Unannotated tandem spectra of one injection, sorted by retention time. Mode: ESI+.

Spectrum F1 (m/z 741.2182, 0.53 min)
120.0806 36
121.0836 3
149.0586 3
166.0859 100
167.0891 11

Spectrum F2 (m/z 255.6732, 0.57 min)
84.0817 26
86.0988 10
110.0711 100
111.0729 7
129.1028 5
156.0764 58
157.0803 5
251.1468 4

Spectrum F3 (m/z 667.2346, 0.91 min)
118.0645 1
144.0801 3
146.0594 9
159.0910 3
188.0700 100
189.0728 11
190.0773 2
205.0963 31
206.1000 4
622.0309 1

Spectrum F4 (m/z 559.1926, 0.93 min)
132.0802 2
144.0801 3
146.0593 14
147.0621 1
159.0908 4
170.0594 1
188.0699 100
189.0734 14
205.0965 26
206.1001 3

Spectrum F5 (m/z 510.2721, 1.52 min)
86.0985 7
129.1024 20
144.0801 100
145.0819 9
155.0775 6
173.0923 9
217.0973 67
218.1000 9
250.1053 7
311.1361 7

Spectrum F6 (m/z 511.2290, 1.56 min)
120.0815 1
144.0801 100
145.0830 11
151.0772 1
171.0921 2
173.1066 2
188.0707 1
217.0963 56
218.0993 9

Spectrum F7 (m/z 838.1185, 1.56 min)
144.0801 15
145.0831 2
217.0966 22
218.1000 4
540.0060 1
622.0278 100
623.0311 15
624.0361 2

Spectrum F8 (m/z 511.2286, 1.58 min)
144.0798 100
145.0832 11
151.0732 1
171.0908 3
173.1075 2
217.0963 57
218.1002 8

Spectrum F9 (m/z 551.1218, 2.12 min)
135.0434 8
145.0260 6
163.0376 100
164.0421 8
249.0266 5
273.0265 7
393.0490 5
405.0693 6
411.0591 13
429.0686 16

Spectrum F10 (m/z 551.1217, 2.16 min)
117.0335 6
135.0417 5
145.0279 8
163.0385 100
164.0417 16
273.0246 10
393.0512 7
411.0589 13
429.0699 16
430.0701 5

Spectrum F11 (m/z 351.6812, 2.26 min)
110.0711 10
117.0330 8
135.0434 13
136.0748 24
145.0275 17
156.0754 16
163.0377 100
177.0539 9
207.1123 4
235.1037 5

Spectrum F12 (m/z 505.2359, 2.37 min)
110.0704 4
129.1008 4
130.0471 3
136.0750 4
173.1281 3
175.1190 4
193.0483 100
194.0508 13
239.1092 3
317.0818 3

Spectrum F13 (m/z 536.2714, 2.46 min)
136.0734 6
145.0268 14
155.0831 7
175.0699 7
177.0528 100
178.0560 12
203.0652 16
321.0921 9
354.2104 7
371.2381 7

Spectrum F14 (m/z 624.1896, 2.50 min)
124.0381 3
145.0268 6
177.0530 33
178.0566 4
321.0942 3
475.9916 2
477.9875 4
540.0024 10
558.0118 4
622.0254 100

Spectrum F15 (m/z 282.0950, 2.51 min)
103.0538 21
120.0798 100
121.0839 7
129.1008 7
131.0482 54
144.0788 34
145.0275 14
149.0585 7
177.0538 20
221.0785 34

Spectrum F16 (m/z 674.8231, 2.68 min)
136.0739 100
137.0759 18
233.0888 39
250.1153 24
261.0833 19
278.1093 48
354.2102 18
365.1463 21
371.2385 23
480.1666 22

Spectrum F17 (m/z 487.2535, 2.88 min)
110.0699 17
128.1048 11
136.0741 30
156.0744 49
173.1260 100
174.1283 12
200.1001 18
201.1207 23
269.1571 15
363.1631 10

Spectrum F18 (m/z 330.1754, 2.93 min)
86.0960 10
91.0537 21
110.0696 48
119.0477 25
136.0734 100
149.0572 14
155.1153 11
156.0742 68
183.1105 10
200.1364 25

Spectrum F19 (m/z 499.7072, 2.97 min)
123.0418 50
130.0476 26
165.0518 13
179.0125 17
222.1088 100
223.1139 15
293.1822 56
376.1659 11
462.1934 11
463.1969 22

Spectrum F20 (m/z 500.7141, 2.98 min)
123.0422 52
130.0481 20
165.0521 12
179.0134 39
222.1092 100
223.1126 15
293.1817 52
376.1676 11
463.1983 18
463.7006 12

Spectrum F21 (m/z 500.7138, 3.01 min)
123.0421 84
130.0478 28
165.0522 13
179.0133 32
222.1089 100
254.0807 13
278.0800 17
293.1814 57
349.1533 14
463.1988 16

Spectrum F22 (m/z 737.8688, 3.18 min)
120.0777 16
129.1004 11
213.0815 11
216.0949 32
217.1308 10
230.1089 100
231.1097 15
245.1232 12
329.1776 14
737.8669 51

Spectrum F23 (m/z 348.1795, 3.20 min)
112.1099 6
123.0414 100
124.0448 8
129.1360 6
137.0567 5
165.0511 11
222.1078 78
223.1107 10
293.1801 28
294.1835 4

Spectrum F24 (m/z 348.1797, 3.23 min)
112.1097 6
123.0414 100
124.0447 8
129.1359 5
137.0568 5
165.0512 11
222.1078 76
223.1112 10
293.1799 26
294.1826 4

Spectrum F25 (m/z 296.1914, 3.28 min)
84.0804 14
86.0950 5
103.0530 21
120.0783 100
121.0811 10
129.0995 73
130.1025 5
200.1339 6
224.1721 3
270.1747 5

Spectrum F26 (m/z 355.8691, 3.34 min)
84.0793 22
86.0945 8
113.0686 22
119.0477 10
129.0993 100
136.0729 33
137.0757 11
186.1196 12
191.0760 11
226.1164 10

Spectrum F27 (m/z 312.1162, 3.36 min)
89.0378 3
117.0306 25
118.0336 2
134.0331 3
145.0246 97
146.0277 8
149.0559 23
150.0582 2
177.0502 100
178.0534 9

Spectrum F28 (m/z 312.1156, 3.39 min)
105.0311 6
117.0306 31
118.0340 3
134.0337 4
135.0420 3
145.0243 100
146.0304 6
149.0553 32
177.0493 98
178.0515 9

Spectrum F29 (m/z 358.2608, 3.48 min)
86.0946 100
105.0291 9
120.0781 13
123.1130 10
159.0598 21
199.1737 54
200.1789 12
202.1007 17
216.1160 27
245.1809 16

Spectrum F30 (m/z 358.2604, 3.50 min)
86.0944 100
115.0367 6
129.0978 8
132.0980 7
143.0907 7
145.0441 9
159.0606 10
199.1732 42
202.0986 8
216.1154 6

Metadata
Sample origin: Solanum tuberosum
Mass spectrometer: maXis
Preparation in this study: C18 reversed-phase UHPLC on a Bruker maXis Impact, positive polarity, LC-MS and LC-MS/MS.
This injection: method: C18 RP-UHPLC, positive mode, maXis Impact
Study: Food potato 2018
